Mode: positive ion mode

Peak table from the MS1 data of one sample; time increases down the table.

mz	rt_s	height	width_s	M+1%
158.008	207	2.6e1	5	-
158.004	207	3.8e1	26	-
154.994	207	1.2e1	7	-
128.956	210	3.8e1	14	-
374.210	211	3.1e1	4	-
115.970	211	1.6e1	6	-
111.023	211	2.6e1	8	-
417.221	212	2.3e1	4	-
334.023	213	6.3e1	4	-
117.095	213	4.8e1	3	-
594.764	213	3.8e1	2	-
102.024	213	1.3e1	4	-
114.977	214	1.5e1	4	-
262.104	214	1.4e1	2	-
112.022	215	1.2e1	12	-
583.650	216	4.3e1	3	-
634.020	216	4.3e1	4	-
564.115	216	4.2e1	3	-
693.030	216	1.3e1	4	-
603.091	217	5.7e1	3	28
1214.115	217	4.6e1	3	-
675.036	217	1.3e1	4	-
613.092	217	6.3e1	4	-
501.087	217	1.3e1	5	-
130.161	218	4.3e1	3	-
111.992	218	1.3e1	5	-
128.956	219	4.1e1	4	-
117.942	219	1.0e1	3	-
449.080	220	6.5e1	4	-
727.158	220	4.3e1	4	45
169.978	220	1.1e1	8	-
100.511	220	1.0e1	7	-
467.092	220	5.2e1	4	-
452.151	221	3.8e1	3	-
111.986	221	1.7e1	6	-
147.049	222	3.3e1	4	-
154.995	222	1.0e1	3	-
221.061	222	3.4e1	2	-
102.018	223	1.7e1	10	-
744.140	224	1.8e1	4	-
